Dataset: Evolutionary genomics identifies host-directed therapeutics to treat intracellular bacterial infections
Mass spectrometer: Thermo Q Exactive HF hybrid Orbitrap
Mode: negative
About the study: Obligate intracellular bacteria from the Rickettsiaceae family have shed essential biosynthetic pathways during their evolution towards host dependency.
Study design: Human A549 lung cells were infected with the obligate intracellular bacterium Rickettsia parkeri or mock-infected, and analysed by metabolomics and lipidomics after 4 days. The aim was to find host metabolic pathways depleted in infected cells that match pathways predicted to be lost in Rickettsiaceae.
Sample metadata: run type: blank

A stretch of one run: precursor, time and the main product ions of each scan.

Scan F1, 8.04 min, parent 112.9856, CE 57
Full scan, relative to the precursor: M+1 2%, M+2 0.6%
68.9958 100
112.9856 4

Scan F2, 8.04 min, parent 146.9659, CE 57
61.9882 100
102.9489 16
87.9254 16
123.9457 4
122.0663 4
105.9355 3
108.1217 3

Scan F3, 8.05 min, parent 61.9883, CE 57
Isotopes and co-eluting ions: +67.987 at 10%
61.9883 100

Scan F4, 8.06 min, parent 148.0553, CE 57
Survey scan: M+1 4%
85.0488 100
130.0445 34
84.0425 21
129.0376 14

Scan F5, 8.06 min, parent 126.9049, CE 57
126.9050 100
62.6543 2
75.8096 2
107.3319 2
103.3449 2
61.6702 2

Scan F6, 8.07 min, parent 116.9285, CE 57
116.9285 100
99.9258 70
73.0295 3

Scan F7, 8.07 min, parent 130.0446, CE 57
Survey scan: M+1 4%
85.0487 100
61.9884 14
87.7683 7
61.4512 6
72.4671 6
83.0567 5

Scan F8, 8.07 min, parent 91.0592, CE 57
91.0593 100
64.8988 10

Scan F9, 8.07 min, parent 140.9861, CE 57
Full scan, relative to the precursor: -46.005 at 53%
126.2014 100
65.5715 94
71.7105 80

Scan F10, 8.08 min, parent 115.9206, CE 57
99.9258 100
115.9207 82
66.4310 8
74.1745 8
62.6946 7

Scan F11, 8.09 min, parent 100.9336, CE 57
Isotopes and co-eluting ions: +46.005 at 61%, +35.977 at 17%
100.9336 100
67.2226 70
64.6902 65
74.6993 65
76.7436 64
66.6705 61

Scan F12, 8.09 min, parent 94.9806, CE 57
76.9700 100
94.9807 59

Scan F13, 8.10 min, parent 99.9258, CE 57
99.9258 100
93.5931 3
51.2425 3
69.7454 3

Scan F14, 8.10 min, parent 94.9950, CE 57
76.9701 100
94.9951 35

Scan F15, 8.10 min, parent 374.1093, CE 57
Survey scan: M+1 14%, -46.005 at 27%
177.9764 100
103.9201 88
67.5098 82
137.1964 78
51.3990 75
54.1200 72
57.0210 71
70.7442 70
76.5887 68

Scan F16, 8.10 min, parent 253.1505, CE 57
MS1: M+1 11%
253.1504 100
151.0997 49
101.0435 22
102.0496 16
131.0763 15
150.0931 15
132.0830 13
100.0376 11
227.7473 9
152.1059 9
189.1391 8

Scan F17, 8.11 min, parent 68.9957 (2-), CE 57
68.9958 100
57.1053 6
66.1140 6
104.0685 5

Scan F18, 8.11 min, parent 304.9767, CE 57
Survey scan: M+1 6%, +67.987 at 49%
146.9946 100
236.9897 65
208.9941 46
192.9993 45
190.9840 36
165.0055 32
102.9490 23
103.9205 22
83.9945 17
287.9316 17
251.9944 15

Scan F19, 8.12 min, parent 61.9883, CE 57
61.9883 100

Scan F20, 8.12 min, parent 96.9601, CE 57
78.9591 100
96.9602 68
79.9573 10

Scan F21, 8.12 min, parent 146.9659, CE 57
61.9883 100
102.9487 27
87.9252 16
58.0659 7

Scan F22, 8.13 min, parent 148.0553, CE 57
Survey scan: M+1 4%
85.0487 100
130.0448 24
84.0425 21
83.9988 16
76.0707 15
129.8736 13
53.0593 10

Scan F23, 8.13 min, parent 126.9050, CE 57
126.9050 100
120.4560 2
65.2391 2
50.5518 2
89.0436 1
67.4812 1

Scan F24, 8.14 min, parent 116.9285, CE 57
116.9285 100
99.9258 74
73.0294 3

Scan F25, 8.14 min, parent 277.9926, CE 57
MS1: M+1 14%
249.9977 100
99.9260 36
187.9970 24
231.9888 15
257.0614 9
51.9832 9
236.9531 9
116.9287 9
84.0028 9
50.0021 7

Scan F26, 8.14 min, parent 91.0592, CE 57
91.0591 100
88.8570 16
55.1176 14

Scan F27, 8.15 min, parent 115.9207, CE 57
115.9207 100
99.9258 76
84.3287 10

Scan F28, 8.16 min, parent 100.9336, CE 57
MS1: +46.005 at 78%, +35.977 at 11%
100.9332 100
69.1920 63

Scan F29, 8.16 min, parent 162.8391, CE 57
162.8393 100
118.9926 20
92.9956 18
145.8901 9
142.9933 9
66.0581 7

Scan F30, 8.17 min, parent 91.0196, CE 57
68.4937 100
67.8125 95
63.8106 88

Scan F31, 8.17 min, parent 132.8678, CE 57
132.8678 100
128.9534 5
52.0597 5
109.0538 4

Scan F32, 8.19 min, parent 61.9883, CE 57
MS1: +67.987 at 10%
61.9883 100

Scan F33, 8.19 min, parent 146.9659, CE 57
61.9883 100
102.9489 17
87.9250 12
123.9463 4
68.9956 3
53.0336 3

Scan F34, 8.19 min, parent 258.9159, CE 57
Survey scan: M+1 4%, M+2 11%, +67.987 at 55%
146.9386 100
102.9488 93
190.9289 53
77.9481 14

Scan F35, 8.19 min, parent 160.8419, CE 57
160.8422 100
116.9285 23
113.8491 6

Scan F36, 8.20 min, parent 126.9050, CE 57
126.9050 100
63.9252 2
56.0404 1

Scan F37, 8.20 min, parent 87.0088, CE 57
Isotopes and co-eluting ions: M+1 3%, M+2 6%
87.0086 100

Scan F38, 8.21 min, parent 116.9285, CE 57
116.9285 100
99.9259 66
73.0297 2

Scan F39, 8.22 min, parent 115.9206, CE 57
99.9258 100
115.9207 72
103.0651 12
50.9275 11

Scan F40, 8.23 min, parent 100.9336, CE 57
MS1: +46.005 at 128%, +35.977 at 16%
100.9333 100
55.0054 37
83.9325 35
